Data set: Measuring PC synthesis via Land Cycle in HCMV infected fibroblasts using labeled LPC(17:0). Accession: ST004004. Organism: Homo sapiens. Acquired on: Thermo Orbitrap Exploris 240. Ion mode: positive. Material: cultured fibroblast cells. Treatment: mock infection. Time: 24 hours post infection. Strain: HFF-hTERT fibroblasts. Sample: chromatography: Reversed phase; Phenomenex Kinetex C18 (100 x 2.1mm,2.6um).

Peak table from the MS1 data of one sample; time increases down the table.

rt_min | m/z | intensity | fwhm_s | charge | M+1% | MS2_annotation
7.42 | 724.5275 | 7.3e7 | 4 | 1 | 42 | C41H75NO7P+
7.42 | 771.5756 | 3.2e6 | 8 | 2 | 101 |
7.42 | 1532.1631 | 2.3e6 | 3 | 1 | 56 |
7.42 | 701.5306 | 1.4e6 | 7 | - | - |
7.43 | 538.5192 | 1.4e7 | 4 | 1 | 43 | Cer 34:1;O2, C34H67NO3 [M+H]+
7.43 | 746.5096 | 3.5e6 | 6 | - | - | C41H74NNaO7P+
7.44 | 760.5846 | 2.3e9 | 7 | 1 | 47 |
7.44 | 1520.1622 | 7.4e7 | 4 | 1 | 96 |
7.44 | 520.5086 | 3.5e7 | 4 | 1 | 37 | C34H66NO2+
7.44 | 783.5706 | 1.4e7 | 8 | - | - |
7.44 | 1484.1050 | 1.3e7 | 5 | 1 | 92 |
7.44 | 733.6210 | 6.8e6 | 5 | - | - | C41H85N2O6P [M+H]+
7.44 | 1496.1557 | 4.0e6 | 5 | - | - |
7.44 | 706.5737 | 3.6e6 | 7 | 1 | 52 |
7.44 | 822.6006 | 3.1e6 | 10 | 1 | 59 | C47H85NO8P+
7.44 | 1570.1769 | 2.6e6 | 6 | 1 | 111 |
7.44 | 1542.1448 | 2.4e6 | 5 | 1 | 83 |
7.44 | 1442.0581 | 2.4e6 | 4 | 1 | 84 |
7.44 | 1320.0791 | 2.2e6 | 5 | 1 | 95 |
7.44 | 502.4979 | 2.1e6 | 4 | - | - |
7.44 | 560.5008 | 2.0e6 | 5 | - | - |
7.44 | 1550.1345 | 1.7e6 | 5 | - | - |
7.44 | 1298.0962 | 1.7e6 | 4 | 1 | 98 |
7.44 | 1506.0857 | 1.7e6 | 5 | 1 | 130 |
7.44 | 1151.3639 | 1.6e6 | 4 | 2 | 110 |
7.44 | 820.6418 | 1.5e6 | 7 | 1 | 64 |
7.44 | 1163.3598 | 1.3e6 | 4 | - | - |
7.45 | 718.5380 | 6.5e7 | 5 | 1 | 43 |
7.45 | 1478.1148 | 1.1e7 | 4 | 1 | 92 |
7.45 | 768.5890 | 9.1e6 | 9 | - | - |
7.45 | 745.5941 | 4.4e6 | 7 | 1 | 28 |
7.45 | 740.5205 | 2.7e6 | 5 | 1 | 48 | C39H76NO8P [M+Na]+
7.45 | 577.5186 | 2.4e6 | 4 | 1 | 32 | C37H69O4+
7.45 | 783.6367 | 1.8e6 | 9 | - | - |
7.45 | 639.6404 | 1.2e6 | 5 | - | - |
7.46 | 700.5279 | 2.5e6 | 9 | - | - | C39H74NO7P [M+H]+
7.46 | 1132.7705 | 1.9e6 | 5 | - | - |
7.46 | 783.0682 | 1.5e6 | 6 | - | - |
7.46 | 1500.0957 | 1.5e6 | 7 | 1 | 109 |
7.48 | 774.5428 | 1.7e7 | 5 | 1 | 47 | C45H77NO7P+
7.48 | 663.4535 | 1.1e7 | 4 | 1 | 44 | C42H64O4P+
7.48 | 792.5899 | 7.0e6 | 8 | 1 | 57 | PC O-38:6, C46H82NO7P [M+H]+
7.48 | 769.5926 | 4.3e6 | 8 | - | - |
7.48 | 763.6252 | 2.9e6 | 5 | 1 | 33 |
7.48 | 1534.1180 | 2.8e6 | 5 | - | - |
7.48 | 680.4793 | 2.4e6 | 5 | 1 | 36 |
7.48 | 816.5737 | 2.3e6 | 18 | - | - |
7.49 | 748.5851 | 2.5e7 | 13 | 1 | 57 |
7.49 | 818.6061 | 4.5e6 | 7 | - | - |
7.49 | 1510.1191 | 3.7e6 | 4 | 1 | 110 |
7.49 | 764.5728 | 2.6e6 | 3 | 1 | 67 |
7.49 | 712.5277 | 1.5e6 | 4 | - | - |
7.50 | 753.5558 | 1.2e6 | 8 | - | - |
7.51 | 772.5247 | 2.8e6 | 5 | 1 | 53 |
7.52 | 750.5430 | 4.8e7 | 5 | 1 | 44 | C43H77NO7P+
7.52 | 819.6081 | 2.2e6 | 10 | 1 | 36 |
7.53 | 786.6003 | 9.5e8 | 9 | 1 | 49 | C44H85NO8P+
7.53 | 794.6053 | 1.9e7 | 9 | 1 | 53 |
7.53 | 1546.1784 | 1.2e7 | 4 | 1 | 112 |
7.53 | 798.6004 | 1.2e7 | 15 | - | - | C45H85NO8P+
7.53 | 1572.1928 | 1.0e7 | 6 | 1 | 104 |
7.53 | 1265.8457 | 1.0e7 | 5 | 1 | 77 |
7.53 | 1337.8659 | 5.0e6 | 4 | 1 | 63 |
7.53 | 1536.1340 | 4.5e6 | 3 | 1 | 99 |
7.53 | 732.5894 | 3.9e6 | 10 | 1 | 44 | C41H83NO7P+
7.53 | 1504.1302 | 3.6e6 | 4 | 1 | 96 |
7.53 | 1359.8487 | 2.7e6 | 4 | 1 | 84 |
7.53 | 1354.8929 | 2.1e6 | 3 | 1 | 66 |
7.53 | 730.5738 | 1.8e6 | 7 | - | - |
7.53 | 1494.0875 | 1.7e6 | 5 | - | - |
7.53 | 1560.1210 | 1.5e6 | 10 | - | - |
7.54 | 565.5665 | 1.4e6 | 5 | - | - |
7.54 | 1288.8323 | 1.3e6 | 3 | - | - |
7.56 | 744.5538 | 9.0e7 | 6 | 1 | 45 |
7.56 | 1532.1534 | 3.3e6 | 5 | - | - |
7.56 | 796.6125 | 2.7e6 | 9 | - | - |
7.56 | 603.5343 | 2.1e6 | 5 | 1 | 33 |
7.56 | 1552.1295 | 1.8e6 | 7 | 1 | 84 |
7.58 | 766.5360 | 5.7e6 | 6 | 1 | 38 |
7.58 | 798.0937 | 1.5e6 | 4 | - | - |
7.59 | 1488.0995 | 2.5e6 | 4 | 1 | 78 |
7.59 | 1579.1519 | 1.8e6 | 4 | - | - |
7.60 | 834.6005 | 2.2e7 | 8 | 1 | 50 |
7.60 | 792.5535 | 1.5e7 | 6 | 1 | 54 |
7.60 | 809.5863 | 9.4e6 | 12 | - | - |
7.60 | 1530.1464 | 5.8e6 | 6 | 1 | 82 |
7.60 | 799.6032 | 5.8e6 | 13 | - | - |
7.60 | 738.5430 | 3.9e6 | 9 | - | - | C42H77NO7P+
7.60 | 1596.1930 | 2.8e6 | 7 | 1 | 85 |
7.60 | 1291.8614 | 1.2e6 | 4 | 1 | 66 |
7.61 | 776.5598 | 4.7e6 | 5 | 1 | 65 | C45H79NO7P+
7.61 | 762.5434 | 1.9e6 | 4 | 1 | 32 |
7.63 | 810.6004 | 1.3e8 | 8 | 1 | 52 | C46H85NO8P+
7.63 | 768.5538 | 7.2e7 | 5 | 1 | 50 |
7.63 | 540.5349 | 8.0e6 | 4 | 1 | 46 |
7.63 | 1554.1455 | 5.2e6 | 5 | 1 | 91 |
7.63 | 832.5826 | 3.2e6 | 8 | 1 | 71 |
7.63 | 1512.0961 | 2.6e6 | 5 | 1 | 73 |
7.63 | 1536.0981 | 2.5e6 | 5 | 1 | 91 |
7.63 | 1578.1450 | 2.1e6 | 5 | - | - |
